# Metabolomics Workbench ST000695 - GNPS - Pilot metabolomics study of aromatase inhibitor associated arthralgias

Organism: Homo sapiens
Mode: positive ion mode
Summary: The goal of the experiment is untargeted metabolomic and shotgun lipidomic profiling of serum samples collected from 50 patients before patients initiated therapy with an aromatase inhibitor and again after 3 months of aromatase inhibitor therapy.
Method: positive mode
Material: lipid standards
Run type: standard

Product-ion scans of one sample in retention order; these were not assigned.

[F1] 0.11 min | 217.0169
strong (>30%): 98.9699 111.0379 155.0609 173.0699 175.9746
medium (5-30%): 55.0539 57.9338 83.0452 89.0562 101.0538 113.0516 115.9566 127.0678 133.9667 157.0097 157.9654 158.0031 199.0843
weak (<5%): 69.0322 97.9868 116.9419 129.0466 137.0512 143.9612 193.9841

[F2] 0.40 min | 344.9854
strong (>30%): 262.9812 344.9857
medium (5-30%): 104.9925
weak (<5%): 180.9776 285.0704 328.2036

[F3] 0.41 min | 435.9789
strong (>30%): 104.9923 107.9677 128.9531 186.9967 269.0002 271.9746
medium (5-30%): 187.9960 189.9706 254.9822 262.9836 269.0246 271.0102 272.0156 272.1250 292.9485 292.9636 293.9610 323.1425 353.9708 354.1525 374.9611 375.9637 383.2039 401.1971 419.2308 419.3586 435.9826
weak (<5%): 105.0432 149.0268 200.0971 250.1733 270.0059 353.9894 376.2077 419.3051 419.3282

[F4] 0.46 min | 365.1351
strong (>30%): 365.1362
medium (5-30%): 104.9922 186.9958 282.9515 283.1519
weak (<5%): 59.0633 128.9514 144.9310 164.9190 178.9202 195.0382 201.0084 203.0495 204.9405 238.9406 238.9826 266.1702 283.0176 283.0608 283.1035 283.1204 283.1724 283.2330 304.9461 305.1103 305.1278 305.1556 307.2690 312.2280 321.0307 330.1884 330.2416 330.2608 346.9033 347.1491 348.2505

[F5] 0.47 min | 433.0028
strong (>30%): 388.1827
medium (5-30%): 105.0703 106.0740 121.0641 122.0688 147.0648 195.0387 239.0873 267.1207 268.1248 268.9990 387.1813 433.0052
weak (<5%): 104.9911 119.0490 127.0367 129.0560 186.9919 263.0512 282.0972 319.2855 326.9477 345.0534 350.8866 370.1701 373.1737 415.2060 416.2514

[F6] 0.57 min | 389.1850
strong (>30%): 105.0704 195.0360 389.1870
medium (5-30%): 106.0740 116.9686 371.0550
weak (<5%): 107.0780 121.0645 122.0677 134.9779 269.1262 372.2296

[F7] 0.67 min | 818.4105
strong (>30%): 415.2128 432.2395
medium (5-30%): 119.0865 281.1396 387.1802 404.2065 818.4122
weak (<5%): 135.0802

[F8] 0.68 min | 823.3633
strong (>30%): 437.1939
medium (5-30%): 409.1637 823.3676

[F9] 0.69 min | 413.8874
strong (>30%): 105.0662 163.1116 232.9836 233.9914 249.1142 267.1185 271.1499 292.8735 293.9571 294.0062 294.9410 311.0231 312.0182 341.1962 369.1832 379.2416 397.2303 397.2564 397.2768 397.3091
medium (5-30%): 77.0361 105.0739 121.0677 180.9835 189.1661 233.1135 265.9795 285.1432 309.9724 353.9496 369.1662

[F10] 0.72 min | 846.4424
strong (>30%): 415.2127 432.2389
medium (5-30%): 119.0859 281.1391 846.4410
weak (<5%): 135.0806

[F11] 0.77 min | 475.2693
strong (>30%): 475.2723
medium (5-30%): 59.0633 440.3268 458.2289
weak (<5%): 60.0658 88.0773 119.0868 120.0876 189.0773 190.0707 251.0484 307.1131 324.1566 354.2548 363.1766 363.1888 415.2096 415.2298 416.2159 417.2381 419.2296

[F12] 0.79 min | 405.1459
strong (>30%): 105.0702 388.1836 405.1431
medium (5-30%): 106.0740 121.0642 122.0667 238.9137 267.1214 268.1275 332.1208 388.2754
weak (<5%): 69.0361 79.0519 83.0494 93.0702 99.0432 119.0494 129.0581 147.0635 148.0687 195.0334 236.9373 279.1592 282.1027 387.1743 387.2804

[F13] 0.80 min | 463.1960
strong (>30%): 59.0627 463.1975
weak (<5%): 116.9673 119.0848 120.0856 134.1030 135.0817 136.0853 194.1191 195.0343 252.9110 296.8706 342.0119 402.9550 403.1758 403.2183 417.2122 418.2045 418.2233 428.2948 430.0800 446.1183 446.2124

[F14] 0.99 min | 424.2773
strong (>30%): 195.0358 230.2478
medium (5-30%): 116.9679 239.1482 424.2777
weak (<5%): 101.0607 407.2691 407.3270 407.3476

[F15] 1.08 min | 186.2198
strong (>30%): 186.2222
medium (5-30%): 57.0718 57.0786 59.0635 116.9521 157.9739
weak (<5%): 71.0828 84.9992

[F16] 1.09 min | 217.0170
strong (>30%): 173.0811 175.9854 217.0177
medium (5-30%): 55.0578 83.0504 98.9762 111.0448 115.9629 133.9747 155.0712 157.0191 157.9757 199.0990
weak (<5%): 57.9381 59.0548 89.0254 98.9617 99.0145 101.0629 113.0571 113.0731 115.9805 116.9729 129.0535 139.1063 143.9688 155.1397 158.0153 193.9878 200.1980

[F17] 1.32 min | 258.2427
strong (>30%): 217.0164 230.2489 240.2303 258.2431
medium (5-30%): 212.2372 223.1701
weak (<5%): 57.0714 72.0476 98.9764 140.0035 157.0168 168.0877 175.9839 207.0309 241.0075 241.1750 241.2209

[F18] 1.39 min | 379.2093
strong (>30%): 214.9542 326.2326 362.2561
medium (5-30%): 135.1212 149.0233 215.1800 233.1877 251.2000 256.9655 256.9991 258.9522 280.2276 308.2231 318.9694 319.0045 344.2443
weak (<5%): 59.0633 76.0425 95.0839 121.1001 139.1149 154.9308 172.9462 195.0311 196.9412 232.0844 232.9647 249.0785 261.1501 269.2115 275.0072 276.9736 280.0941 319.0165

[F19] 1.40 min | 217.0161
strong (>30%): 155.0720 173.0792 175.9840 217.0170
medium (5-30%): 55.0580 83.0491 98.9759 101.0603 111.0444 113.0598 115.9643 127.0723 133.9733 157.0158 157.9762 158.0152 194.0042 199.0961
weak (<5%): 57.9362 59.0642 71.9549 83.0571 89.0610 97.9874 98.9614 99.0457 99.0618 103.0548 118.0931 129.0690 137.0564 158.0842 199.1116

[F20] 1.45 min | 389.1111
strong (>30%): 195.0362
medium (5-30%): 116.9679 207.0332 223.0638 281.0500 371.0534
weak (<5%): 134.9790 149.0438 152.9917 225.0453 267.0017 297.0835 329.0059

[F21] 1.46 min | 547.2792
strong (>30%): 547.2782
medium (5-30%): 59.0630 530.3750
weak (<5%): 119.0844 133.0841 177.1136 248.2085 291.2321 292.2381 403.2380 404.2371 427.0047 450.3833 486.3485 530.2465 530.2693

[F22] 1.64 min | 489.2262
strong (>30%): 59.0649 105.0701 392.3281 429.0808
medium (5-30%): 89.0585 119.0504 127.0732 195.0340 211.0611 278.9103 293.0990 359.2027 472.3417

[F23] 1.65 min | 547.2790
strong (>30%): 547.2830
medium (5-30%): 59.0633 427.0246
weak (<5%): 195.0375 247.1995 426.9951 461.8855 487.0265 530.3701

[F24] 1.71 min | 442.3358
strong (>30%): 327.2857 425.3141 442.3361
medium (5-30%): 59.0523 117.0921 175.1316 233.1726 407.2490 425.2441
weak (<5%): 155.0132 253.2518 291.2262 338.1125 349.2707 365.2129 384.3022 397.3089 407.2621 425.2747

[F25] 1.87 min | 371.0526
strong (>30%): 59.0626 195.0348 268.2628 310.9788 371.0530
medium (5-30%): 116.9677 129.0558 232.9864 259.1893 282.2799 293.0011 311.0056 326.2839 329.0075 353.0484 354.2114 354.3405
weak (<5%): 268.9480 311.0254 336.3112 354.2316 354.2701

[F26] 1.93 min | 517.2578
strong (>30%): 119.0852 517.2559
medium (5-30%): 105.0697 383.1838 397.1658
weak (<5%): 59.0664 81.0357 103.0529 111.0468 115.0547 119.0475 121.0617 133.0629 157.1079 195.0403 217.0217 229.0925 231.1082 235.1248 235.1508 243.0967 249.1183 261.1087 263.1216 293.1060 307.1144 323.2229 352.9201 394.8666 397.1931 411.1766 457.2863 482.3759 500.3189 504.7910 515.5736

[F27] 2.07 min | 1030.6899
strong (>30%): 1030.6866
medium (5-30%): 510.3558 532.3300 1019.6990
weak (<5%): 104.1099 184.0752 524.3857 776.0323 938.5506 1009.9039 1013.2188

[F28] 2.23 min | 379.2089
strong (>30%): 214.9474 318.9907 326.2298 362.2496
medium (5-30%): 71.0876 95.0882 109.1017 135.1208 145.0979 149.0159 195.0488 205.1903 214.9580 215.1797 232.0731 233.1915 251.1926 258.9416 258.9599 275.0059 308.2187 344.2514
weak (<5%): 121.0948 133.1003 134.9810

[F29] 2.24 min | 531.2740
strong (>30%): 119.0852 531.2689
medium (5-30%): 133.0662 263.1338 397.1944 411.1849
weak (<5%): 91.0517 121.9903 135.0815 235.1464 261.1013 397.2027 410.9393

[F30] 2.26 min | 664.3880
strong (>30%): 647.3563 664.3812
medium (5-30%): 105.0705 517.2149 535.2272 591.2897
weak (<5%): 119.0512 219.1743 259.1690 265.1078 295.1154 527.3038 647.2053
